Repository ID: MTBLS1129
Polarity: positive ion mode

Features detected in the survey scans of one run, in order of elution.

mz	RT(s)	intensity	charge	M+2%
430.242	193	2.7e4	1	-
784.489	194	6.3e3	-	-
423.172	194	9.4e3	1	35
431.707	194	7.7e3	2	-
576.325	194	6.5e3	-	-
791.421	194	6.2e3	-	-
392.751	194	5.7e3	-	-
791.669	194	5.6e3	-	-
560.967	194	5.6e3	3	-
645.343	195	5.6e3	2	-
645.596	195	6.1e3	-	-
633.338	196	1.1e4	2	-
339.047	196	1.1e4	1	-
641.323	196	9.9e3	2	-
450.040	196	7.5e3	1	-
215.049	196	7.1e3	-	-
622.349	196	2.9e4	2	-
259.199	196	2.3e4	-	-
427.883	196	1.3e4	3	-
203.063	196	1.0e4	-	-
828.512	196	5.4e3	-	-
423.275	197	6.7e3	-	-
149.044	197	1.6e4	-	-
553.781	197	9.4e3	-	-
553.530	197	7.1e3	2	-
251.006	197	5.4e3	-	-
299.108	198	2.7e4	1	-
758.427	198	8.0e3	1	-
736.445	198	6.5e3	1	-
406.653	198	1.5e4	2	-
445.288	199	8.4e3	2	-
744.684	199	7.5e3	-	-
819.048	199	6.6e3	-	-
744.867	199	5.5e3	-	-
436.772	199	5.3e3	2	-
285.131	199	1.3e4	-	-
819.154	199	6.4e3	-	-
185.114	200	3.1e4	1	-
766.857	200	1.0e4	-	-
905.918	200	8.7e3	-	-
857.472	200	8.1e3	-	-
272.936	200	7.6e3	-	-
906.098	200	6.7e3	-	-
769.333	200	3.9e4	-	-
846.167	200	2.8e4	-	-
769.523	200	2.1e4	-	-
939.846	200	1.7e4	-	-
939.740	200	1.2e4	-	-
830.591	200	9.6e3	-	-
591.644	200	6.4e3	3	-
247.086	200	6.4e3	-	-
769.245	200	4.2e4	-	-
846.069	200	3.1e4	-	-
846.270	200	2.0e4	-	-
651.132	200	1.5e4	-	-
940.186	200	1.2e4	-	-
712.011	200	8.5e3	-	-
651.289	200	8.4e3	-	-
830.758	200	6.8e3	-	-
779.613	201	7.2e3	-	-
576.372	201	6.7e3	1	-
715.508	201	6.6e3	-	-
858.409	201	6.3e3	-	-
858.616	201	6.1e3	-	-
715.679	201	5.2e3	-	-
750.462	201	2.9e4	1	10
240.150	201	2.1e4	-	-
467.301	201	1.0e4	2	-
772.441	201	8.8e3	1	-
592.368	201	6.0e3	1	-
779.703	201	6.0e3	-	-
536.280	201	2.9e4	2	-
279.092	201	8.8e3	1	-
846.569	201	5.7e3	-	-
940.409	201	5.3e3	-	-
939.958	202	1.6e4	-	-
940.073	202	1.4e4	-	-
276.041	202	1.4e4	-	-
254.060	202	8.2e3	-	-
272.933	202	8.0e3	-	-
940.296	202	7.8e3	-	-
942.389	202	1.2e4	2	-
641.247	202	7.0e3	3	-
594.547	202	6.8e3	2	-
594.798	202	5.3e3	-	-
489.313	203	1.3e4	2	-
998.812	203	5.3e3	-	-
491.792	203	6.0e3	2	-
830.354	204	1.3e4	-	-
922.504	204	8.8e3	-	-
922.730	204	6.7e3	-	-
819.694	204	5.8e3	2	-
726.916	204	5.7e3	2	-
139.987	204	5.6e3	-	-
922.619	204	9.8e3	-	-
656.154	204	5.9e3	-	-
655.956	204	5.6e3	-	-
922.843	204	5.5e3	-	-
425.396	204	5.3e4	-	-
429.184	204	1.3e4	-	-
411.191	204	1.3e4	1	-
871.346	204	1.2e4	1	73
755.057	204	1.2e4	-	-
425.557	204	1.1e4	-	-
881.279	204	1.0e4	-	-
427.395	204	7.3e3	-	-
463.143	204	5.4e3	-	-
881.391	205	6.4e3	-	-
511.328	205	1.4e4	2	-
881.168	205	8.1e3	-	-
513.806	205	6.4e3	2	-
933.120	205	1.4e4	-	-
387.136	205	7.8e3	-	-
933.294	205	5.7e3	-	-
203.063	206	1.5e4	-	-
388.191	206	5.8e3	2	-
758.426	206	5.3e3	-	-
805.387	206	8.9e3	-	-
805.590	206	6.9e3	-	-
805.182	206	6.8e3	-	-
805.785	206	5.7e3	-	-
637.866	207	6.5e3	-	-
411.172	207	2.4e4	-	-
413.167	207	8.5e3	-	-
535.815	207	6.2e3	2	-
231.904	207	5.4e3	-	-
533.339	207	1.5e4	2	-
991.311	207	1.1e4	-	-
433.151	207	5.9e3	-	-
638.355	207	6.9e3	-	-
241.114	208	8.6e3	-	-
750.462	208	9.6e3	1	-
555.354	209	1.7e4	2	-
329.185	209	1.1e4	-	-
557.831	209	7.2e3	2	-
775.573	209	6.4e3	-	-
835.154	209	5.8e3	-	-
304.247	209	9.2e3	-	-
272.936	209	8.0e3	-	-
723.731	209	7.1e3	-	-
229.139	209	5.9e3	-	-
577.369	210	1.7e4	2	-
331.209	210	8.6e3	-	-
579.843	210	7.7e3	-	-
156.041	211	8.7e3	2	-
425.186	211	5.9e4	-	-
298.044	211	4.3e4	-	-
188.919	211	1.2e4	-	-
318.878	211	1.1e4	-	-
748.447	211	5.5e3	-	-
255.945	212	1.5e4	-	-
599.380	212	1.7e4	2	-
601.857	212	7.0e3	2	-
193.132	213	5.9e3	-	-
712.051	213	2.4e4	3	-
621.393	213	1.7e4	2	-
623.872	213	6.6e3	2	-
678.576	214	1.7e4	-	-
847.959	214	1.4e4	2	-
848.211	214	1.3e4	-	-
678.971	214	1.0e4	-	-
847.710	214	6.6e3	1	-
678.772	214	1.5e4	-	-
678.373	214	8.7e3	-	-
648.767	214	8.2e3	2	-
359.142	214	3.0e4	1	-
779.408	214	7.1e3	3	-
643.406	215	1.4e4	2	-
645.882	215	5.5e3	2	-
272.933	216	7.9e3	-	-
695.882	216	5.2e4	2	-
373.158	216	4.0e4	1	-
476.908	216	2.7e4	3	-
706.872	216	2.2e4	2	-
714.852	216	2.0e4	2	-
665.420	216	1.4e4	2	-
613.343	216	1.4e4	2	-
291.207	216	1.3e4	1	-
725.844	216	5.8e3	2	-
667.896	216	5.6e3	2	-
449.625	216	5.4e3	3	-
489.556	216	5.2e3	-	-
236.168	217	6.2e3	-	-
255.942	217	1.2e4	-	-
742.432	217	5.9e3	-	-
430.331	217	1.6e4	1	-
149.061	217	1.6e4	1	-
720.451	217	1.6e4	1	-
464.302	217	7.2e3	3	-
576.370	217	6.6e3	1	-
465.953	217	6.1e3	3	-
687.430	218	1.1e4	2	-
118.065	218	9.6e3	-	-
861.423	218	9.5e3	3	-
199.130	218	5.8e3	-	-
758.575	218	5.5e3	-	-
646.576	218	3.8e4	2	-
646.323	218	2.7e4	2	-
656.058	218	6.5e3	2	-
525.051	218	5.8e3	-	-
655.817	218	5.3e3	-	-
709.445	219	1.2e4	1	-
478.975	219	1.0e4	3	-
736.398	219	8.2e3	2	-
480.625	219	7.7e3	3	-
711.918	219	5.5e3	2	-
198.185	219	3.7e4	-	-
788.932	219	8.0e3	2	-
331.203	219	6.3e3	-	-
82.014	219	5.7e3	-	-
493.651	220	1.3e4	3	-
731.458	220	1.1e4	2	-
239.966	220	8.5e3	-	-
495.303	220	8.4e3	3	-
184.002	220	1.3e4	-	-
508.326	221	1.4e4	3	-
753.467	221	9.1e3	2	-
737.400	221	1.5e4	-	-
884.677	221	1.3e4	-	-
508.332	221	1.3e4	-	-
884.877	221	1.2e4	-	-
884.478	221	1.2e4	1	-
737.237	221	1.2e4	3	-
509.978	221	1.1e4	3	-
558.360	221	9.3e3	1	-
885.083	221	9.0e3	-	-
711.397	221	6.2e3	2	-
580.345	221	6.1e3	-	-
502.650	221	5.4e3	3	-
112.978	221	1.5e4	-	-
737.738	221	8.8e3	-	-
142.976	222	3.2e4	-	-
197.172	222	1.2e4	-	-
523.000	222	1.7e4	3	-
524.650	222	1.2e4	3	-
775.482	222	9.3e3	2	-
517.327	222	5.4e3	3	-
97.992	223	4.3e4	-	-
593.329	223	5.3e3	-	-
218.151	223	5.3e3	-	-
537.677	223	1.8e4	3	-
539.328	223	1.2e4	3	-
797.495	223	8.0e3	2	-
272.933	223	7.6e3	-	-
532.004	223	5.4e3	-	-
591.317	224	7.8e3	1	-
595.348	224	9.0e3	1	-
820.016	224	5.7e3	-	-
272.200	224	1.9e4	-	-
552.353	224	1.8e4	3	-
554.003	224	1.3e4	3	-
337.227	225	9.9e3	1	-
567.029	225	2.1e4	3	-
568.678	225	1.4e4	3	-
841.522	225	6.4e3	2	-
326.084	225	1.0e4	-	-
581.702	226	1.9e4	3	-
583.352	226	1.2e4	3	-
863.537	226	6.5e3	2	-
773.162	226	5.7e3	2	-
761.913	227	4.4e4	-	-
914.294	227	3.4e4	-	-
913.889	227	3.0e4	1	-
762.252	227	2.4e4	-	-
914.694	227	1.3e4	-	-
913.691	227	1.2e4	-	-
768.235	227	9.4e3	-	-
762.591	227	7.4e3	-	-
768.410	227	7.1e3	-	-
921.675	227	6.5e3	-	-
918.682	227	5.4e3	-	-
853.457	227	5.3e3	-	-
914.093	227	3.5e4	-	-
761.743	227	2.9e4	3	-
914.495	227	2.3e4	-	-
342.264	227	2.2e4	1	-
596.380	227	2.0e4	3	-
598.030	227	1.1e4	3	-
921.882	227	6.8e3	-	-
768.570	227	6.3e3	-	-
385.147	228	1.9e4	1	-
81.521	228	1.2e4	-	-
611.056	228	1.8e4	3	-
612.704	228	1.0e4	3	-
279.092	229	8.5e3	-	-
625.731	229	1.8e4	1	-
627.381	229	9.1e3	-	-
626.400	229	8.2e3	-	-
720.449	229	2.3e4	1	-
742.432	229	1.9e4	1	-
158.961	229	7.3e3	-	-
640.403	230	1.5e4	3	-
642.056	230	8.5e3	3	-
844.049	230	6.4e3	-	-
486.050	230	5.6e3	-	-
844.250	230	7.8e3	-	-
676.798	230	6.6e3	-	-
124.086	230	6.2e3	-	-
844.455	230	5.5e3	-	-
130.966	230	2.1e4	-	-
655.083	230	1.3e4	3	-
656.728	230	8.9e3	3	-
497.057	230	6.9e3	2	-
497.306	230	6.6e3	-	-
495.821	230	6.0e3	-	-
496.069	230	5.9e3	-	-
669.757	231	1.2e4	3	-
671.406	231	7.7e3	3	-
508.314	231	7.6e3	-	-
507.079	231	7.6e3	-	-
506.824	231	7.9e3	-	-
508.064	231	7.7e3	2	-
698.442	232	1.0e4	-	-
866.866	232	6.0e3	-	-
734.744	232	6.6e4	1	-
716.456	232	5.6e4	1	8
558.362	232	5.4e4	1	6
522.342	232	2.1e4	1	-
734.959	232	1.6e4	-	-
540.352	232	1.5e4	-	-
772.422	232	1.4e4	1	-
684.429	232	1.0e4	3	-
519.070	232	9.6e3	2	-
518.080	232	9.4e3	-	-
517.829	232	9.1e3	2	-
576.616	232	8.7e3	-	-
519.319	232	8.3e3	1	-
686.083	232	6.4e3	3	-
756.731	232	6.3e3	-	-
530.326	232	8.3e3	-	-
530.074	233	1.1e4	-	-
528.838	233	1.1e4	2	-
699.106	233	1.1e4	3	-
529.089	233	1.1e4	-	-
700.760	233	6.2e3	3	-
748.446	233	1.0e4	1	-
715.760	233	6.7e3	-	-
540.096	234	1.3e4	-	-
541.334	234	1.3e4	-	-
541.081	234	1.1e4	2	-
539.848	234	1.1e4	-	-
713.778	234	9.5e3	3	-
542.577	234	5.9e3	-	-
551.103	234	1.4e4	-	-
550.853	234	1.4e4	2	-
552.090	234	1.3e4	2	-
552.341	234	1.3e4	-	-
553.335	234	5.8e3	-	-
730.109	234	5.6e3	3	-
729.129	234	5.6e3	-	-
728.795	235	9.4e3	-	-
728.451	235	7.8e3	-	-
786.598	235	6.9e3	-	-
401.152	235	2.6e4	-	-
562.110	235	1.8e4	-	-
563.353	235	1.6e4	-	-
561.859	235	1.5e4	2	-
563.099	235	1.4e4	2	-
743.131	235	7.8e3	3	-
744.786	235	5.6e3	-	-
758.569	235	9.6e3	-	-
573.118	236	1.9e4	-	-
574.353	236	1.8e4	-	-
572.864	236	1.7e4	2	-
574.106	236	1.5e4	2	-
575.596	236	8.6e3	-	-
757.803	236	7.8e3	-	-
568.863	236	6.8e3	-	-
573.616	236	6.1e3	-	-
758.147	236	9.4e3	-	-
772.489	236	7.4e3	1	-
575.345	236	6.6e3	-	-
584.123	236	2.3e4	-	-
583.873	236	1.7e4	2	-
585.361	236	1.7e4	-	-
585.110	236	1.6e4	2	-
760.582	236	1.4e4	-	-
772.813	236	1.1e4	-	-
773.151	236	7.5e3	-	-
586.352	236	7.2e3	2	-
584.625	236	6.4e3	-	-
579.614	236	5.8e3	2	-
585.865	236	5.6e3	-	-
789.148	236	5.7e3	3	-
595.130	237	2.5e4	-	-
594.878	237	2.2e4	2	-
596.368	237	2.1e4	-	-
596.117	237	1.8e4	2	-
597.608	237	9.1e3	-	-
595.632	237	8.2e3	-	-
590.874	237	6.3e3	-	-
596.868	237	5.9e3	-	-
607.123	237	1.8e4	-	-
606.636	237	8.9e3	-	-
597.362	237	7.5e3	-	-
601.878	237	7.0e3	-	-
787.157	237	6.6e3	3	-
803.478	237	5.6e3	-	-
606.136	237	3.2e4	-	-
607.374	237	2.6e4	-	-
